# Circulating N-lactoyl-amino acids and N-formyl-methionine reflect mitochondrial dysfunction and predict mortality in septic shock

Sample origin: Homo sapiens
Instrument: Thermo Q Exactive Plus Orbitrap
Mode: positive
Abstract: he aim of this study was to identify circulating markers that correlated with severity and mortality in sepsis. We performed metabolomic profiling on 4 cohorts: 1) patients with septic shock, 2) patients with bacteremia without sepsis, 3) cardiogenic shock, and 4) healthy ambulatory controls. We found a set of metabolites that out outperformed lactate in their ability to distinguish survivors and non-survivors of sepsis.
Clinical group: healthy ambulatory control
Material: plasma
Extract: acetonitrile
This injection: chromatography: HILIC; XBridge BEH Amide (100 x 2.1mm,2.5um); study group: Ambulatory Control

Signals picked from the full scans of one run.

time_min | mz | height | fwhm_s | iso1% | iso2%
1.40 | 139.074 | 7.4e6 | 6 | - | -
1.40 | 83.060 | 1.9e6 | 5 | - | -
1.43 | 88.076 | 2.0e6 | 6 | - | -
1.45 | 144.982 | 3.0e6 | 5 | 5 | 47
1.45 | 96.044 | 2.3e6 | 5 | - | -
1.45 | 584.263 | 1.9e6 | 4 | - | -
1.46 | 585.270 | 2.9e6 | 5 | - | -
1.46 | 180.159 | 2.5e6 | 5 | - | -
1.46 | 581.239 | 2.3e6 | 5 | 37 | -
1.46 | 164.136 | 1.9e6 | 5 | 6 | -
1.46 | 207.159 | 1.7e6 | 5 | - | -
1.48 | 792.589 | 5.3e6 | 7 | 56 | -
1.48 | 832.584 | 5.2e6 | 6 | 49 | -
1.48 | 818.605 | 2.2e6 | 6 | 55 | -
1.48 | 830.568 | 2.1e6 | 5 | 55 | -
1.48 | 790.574 | 2.0e6 | 6 | 51 | -
1.48 | 149.117 | 1.5e6 | 6 | - | -
1.48 | 820.619 | 1.3e6 | 7 | 54 | -
1.50 | 806.569 | 9.5e7 | 6 | 52 | -
1.50 | 808.583 | 4.5e7 | 6 | 43 | -
1.50 | 810.600 | 4.0e7 | 7 | 46 | 23
1.50 | 834.600 | 1.8e7 | 7 | 52 | -
1.50 | 766.574 | 7.5e6 | 6 | 50 | -
1.50 | 794.605 | 7.5e6 | 7 | 45 | 27
1.50 | 89.617 | 5.4e6 | 5 | - | -
1.50 | 804.553 | 3.1e6 | 6 | 43 | -
1.50 | 90.065 | 1.8e6 | 7 | - | -
1.50 | 89.841 | 1.7e6 | 6 | - | -
1.50 | 796.583 | 1.6e6 | 7 | 51 | -
1.50 | 764.558 | 1.2e6 | 6 | 48 | -
1.52 | 782.570 | 1.4e8 | 7 | 47 | -
1.52 | 780.554 | 3.3e7 | 7 | 47 | -
1.52 | 768.589 | 6.8e6 | 8 | 53 | 26
1.52 | 87.062 | 3.5e6 | 6 | 6 | -
1.52 | 742.574 | 2.6e6 | 8 | 49 | -
1.52 | 86.726 | 1.7e6 | 6 | - | -
1.52 | 84.507 | 1.5e6 | 5 | 10 | -
1.52 | 778.537 | 1.2e6 | 7 | 48 | -
1.54 | 786.600 | 6.8e7 | 8 | 45 | 16
1.54 | 784.583 | 6.4e7 | 7 | 43 | -
1.54 | 756.554 | 1.6e7 | 7 | 50 | -
1.54 | 84.395 | 7.6e6 | 4 | 4 | -
1.54 | 86.950 | 6.8e6 | 6 | - | -
1.54 | 87.174 | 2.8e6 | 6 | - | -
1.54 | 744.589 | 1.9e6 | 8 | 45 | -
1.54 | 754.538 | 1.7e6 | 7 | 53 | -
1.54 | 86.949 | 1.4e6 | 6 | - | -
1.54 | 87.286 | 1.2e6 | 5 | - | -
1.54 | 768.553 | 1.2e6 | 8 | 49 | -
1.56 | 758.570 | 2.9e8 | 7 | 46 | -
1.56 | 84.284 | 1.6e7 | 8 | - | -
1.56 | 732.554 | 1.2e7 | 7 | 46 | 27
1.56 | 730.538 | 5.1e6 | 6 | 47 | -
1.56 | 84.508 | 3.4e6 | 7 | - | -
1.56 | 87.398 | 3.3e6 | 8 | - | -
1.56 | 772.584 | 3.2e6 | 8 | 53 | -
1.56 | 744.553 | 2.6e6 | 7 | 51 | -
1.56 | 746.567 | 1.6e6 | 7 | 50 | 18
1.56 | 84.619 | 1.5e6 | 7 | - | -
1.56 | 87.510 | 1.4e6 | 9 | - | -
1.58 | 195.088 | 4.6e7 | 7 | 8 | -
1.58 | 706.538 | 1.8e6 | 6 | 33 | 8
1.60 | 84.282 | 2.5e6 | 8 | - | -
1.60 | 758.627 | 1.6e6 | 9 | 47 | 30
1.62 | 703.575 | 2.0e7 | 5 | 44 | 10
1.62 | 403.361 | 1.7e7 | 5 | - | -
1.62 | 701.559 | 1.4e7 | 5 | 43 | -
1.62 | 675.543 | 6.8e6 | 4 | 38 | 9
1.62 | 400.342 | 6.8e6 | 4 | 27 | 4
1.62 | 426.358 | 6.5e6 | 5 | - | -
1.62 | 729.590 | 4.9e6 | 5 | 43 | -
1.62 | 811.666 | 2.4e6 | 5 | 53 | -
1.62 | 689.559 | 2.0e6 | 4 | 42 | 10
1.62 | 114.091 | 1.7e6 | 8 | 7 | -
1.62 | 731.605 | 1.7e6 | 5 | 51 | 11
1.62 | 398.326 | 1.6e6 | 4 | 20 | -
1.62 | 785.649 | 1.5e6 | 5 | 50 | -
1.62 | 673.528 | 1.3e6 | 4 | 32 | -
1.62 | 813.681 | 1.3e6 | 5 | 36 | -
1.62 | 757.621 | 1.2e6 | 5 | - | -
1.64 | 381.367 | 2.2e7 | 6 | 22 | 3
1.64 | 372.311 | 1.6e6 | 5 | 24 | -
1.68 | 480.345 | 3.7e6 | 6 | 27 | -
1.68 | 583.255 | 3.3e6 | 6 | 38 | -
1.68 | 299.139 | 2.9e6 | 6 | 19 | -
1.68 | 358.295 | 2.4e6 | 5 | 21 | -
1.68 | 370.295 | 2.1e6 | 6 | 21 | -
1.68 | 570.356 | 1.7e6 | 6 | 32 | -
1.70 | 524.371 | 1.5e8 | 5 | 29 | 5
1.70 | 544.340 | 3.6e7 | 5 | 31 | -
1.70 | 546.356 | 1.1e7 | 5 | 33 | -
1.70 | 568.339 | 1.0e7 | 6 | 32 | -
1.70 | 184.073 | 2.9e6 | 18 | 6 | -
1.70 | 368.279 | 1.7e6 | 5 | 21 | -
1.70 | 548.372 | 1.1e6 | 6 | 37 | -
1.72 | 522.356 | 9.1e7 | 5 | 30 | -
1.72 | 510.355 | 6.6e6 | 5 | 29 | 6
1.72 | 542.323 | 6.3e6 | 6 | 36 | -
1.72 | 356.279 | 1.7e6 | 6 | 26 | -
1.72 | 508.376 | 1.7e6 | 7 | 28 | -
1.72 | 344.279 | 1.5e6 | 6 | 24 | -
1.74 | 496.340 | 3.7e8 | 7 | 27 | 5
1.74 | 520.340 | 1.2e8 | 7 | 29 | -
1.74 | 526.292 | 2.8e6 | 6 | 32 | -
1.76 | 100.076 | 6.5e6 | 4 | - | -
1.76 | 991.671 | 5.7e6 | 6 | 50 | 16
1.76 | 554.392 | 3.1e6 | 8 | 31 | 5
1.76 | 342.264 | 1.2e6 | 7 | 23 | -
1.78 | 494.324 | 1.2e7 | 6 | 27 | -
1.78 | 482.324 | 5.1e6 | 6 | 27 | 5
1.78 | 502.292 | 3.0e6 | 6 | 30 | -
1.78 | 482.360 | 2.9e6 | 6 | 33 | 6
1.78 | 480.309 | 2.6e6 | 6 | 21 | -
1.78 | 74.096 | 1.8e6 | 8 | - | -
1.82 | 478.293 | 4.9e6 | 7 | 24 | -
1.82 | 177.102 | 3.8e6 | 8 | 11 | -
1.82 | 701.558 | 2.4e6 | 7 | 47 | -
1.82 | 675.543 | 1.2e6 | 8 | - | -
1.82 | 426.358 | 1.2e6 | 6 | 32 | -
1.84 | 100.076 | 6.1e7 | 10 | 6 | -
1.84 | 181.072 | 1.1e7 | 10 | 7 | -
1.84 | 468.308 | 6.4e6 | 7 | 24 | 4
1.84 | 403.361 | 4.2e6 | 6 | 25 | 4
1.84 | 454.293 | 2.3e6 | 7 | 22 | 3
1.84 | 400.342 | 1.8e6 | 6 | 23 | -
1.84 | 144.102 | 1.6e6 | 7 | 8 | -
1.88 | 381.367 | 5.8e6 | 10 | 21 | -
1.96 | 123.055 | 7.4e6 | 11 | 7 | -
1.98 | 300.202 | 2.4e6 | 13 | 13 | 2
1.98 | 239.149 | 1.2e6 | 12 | 10 | -
2.02 | 344.228 | 6.3e6 | 14 | 15 | 2
2.04 | 388.254 | 7.2e6 | 14 | 17 | 3
2.04 | 432.280 | 4.5e6 | 16 | 21 | 4
2.04 | 476.306 | 2.7e6 | 17 | 22 | 5
2.06 | 185.128 | 3.9e6 | 11 | 9 | -
2.22 | 240.159 | 2.1e6 | 18 | - | -
2.24 | 153.066 | 3.2e6 | 16 | - | -
2.28 | 520.340 | 5.1e7 | 24 | 30 | -
2.28 | 522.356 | 2.6e7 | 24 | 30 | -
2.28 | 510.355 | 2.0e6 | 23 | 28 | 6
2.28 | 526.377 | 1.6e6 | 28 | - | -
2.28 | 495.327 | 1.6e6 | 26 | - | -
2.28 | 328.248 | 1.1e6 | 24 | - | -
2.30 | 496.378 | 1.2e6 | 24 | 28 | -
2.34 | 496.340 | 1.8e8 | 25 | 27 | 5
2.34 | 518.322 | 6.4e6 | 23 | 27 | -
2.34 | 494.324 | 5.6e6 | 26 | - | -
2.34 | 468.308 | 4.5e6 | 25 | - | -
2.34 | 554.392 | 3.6e6 | 13 | 32 | 4
2.34 | 316.248 | 2.9e6 | 28 | - | -
2.34 | 482.324 | 2.6e6 | 23 | 24 | 5
2.34 | 991.672 | 2.5e6 | 17 | 49 | 17
2.34 | 502.292 | 1.4e6 | 28 | - | -
2.34 | 526.292 | 1.2e6 | 23 | 29 | -
2.34 | 482.360 | 1.2e6 | 24 | 34 | -
2.46 | 160.097 | 1.7e6 | 7 | 7 | -
2.46 | 469.312 | 1.1e6 | 24 | 16 | -
2.46 | 534.295 | 1.1e6 | 18 | 28 | -
2.48 | 314.232 | 3.4e6 | 22 | 18 | 2
2.48 | 478.293 | 2.9e6 | 23 | 26 | -
2.48 | 454.293 | 1.5e6 | 22 | 23 | -
2.50 | 96.044 | 3.8e6 | 4 | - | -
2.56 | 96.044 | 5.6e6 | 8 | 5 | -
2.59 | 121.072 | 1.1e6 | 10 | 2 | -
2.84 | 310.201 | 2.5e6 | 19 | 18 | 2
2.88 | 291.236 | 1.9e7 | 15 | 16 | 1
2.88 | 288.217 | 2.9e6 | 15 | 16 | 1
2.94 | 512.335 | 1.4e6 | 21 | 28 | 5
2.96 | 273.127 | 1.3e8 | 10 | 13 | 4
2.96 | 255.116 | 1.3e7 | 10 | 12 | 4
2.98 | 583.255 | 1.3e6 | 26 | 36 | 8
3.12 | 159.028 | 3.5e6 | 6 | 5 | -
3.16 | 137.046 | 2.3e7 | 6 | 6 | 1
3.16 | 247.144 | 1.5e7 | 11 | 15 | 1
3.16 | 286.201 | 9.0e6 | 12 | 16 | 2
3.16 | 188.071 | 1.8e6 | 11 | 12 | -
3.18 | 113.035 | 5.4e6 | 6 | - | -
3.18 | 250.105 | 4.7e6 | 6 | 9 | -
3.20 | 114.061 | 3.0e6 | 12 | - | -
3.20 | 332.243 | 1.5e6 | 11 | - | -
3.22 | 114.053 | 1.4e6 | 6 | - | -
3.22 | 172.119 | 1.3e6 | 9 | - | -
3.24 | 136.048 | 4.1e6 | 8 | - | -
3.24 | 249.107 | 1.6e6 | 7 | - | -
3.24 | 114.059 | 1.5e6 | 12 | 16 | -
3.26 | 227.125 | 1.3e8 | 9 | 9 | -
3.26 | 114.069 | 5.9e6 | 13 | 16 | 37
3.26 | 114.071 | 3.0e6 | 13 | - | -
3.26 | 114.025 | 1.8e6 | 5 | - | -
3.26 | 114.106 | 1.6e6 | 6 | - | -
3.28 | 228.122 | 2.9e6 | 9 | 6 | -
3.30 | 114.066 | 1.0e9 | 12 | 0 | -
3.30 | 115.069 | 4.6e7 | 12 | 2 | -
3.30 | 115.063 | 1.1e7 | 12 | 5 | -
3.32 | 166.072 | 3.1e6 | 5 | - | -
3.42 | 223.096 | 1.1e6 | 10 | 12 | -
3.44 | 260.186 | 2.0e6 | 9 | 14 | -
3.48 | 116.107 | 3.8e6 | 5 | 7 | -
3.57 | 181.053 | 2.5e6 | 9 | 7 | 4
3.63 | 464.192 | 6.0e6 | 5 | 24 | 4
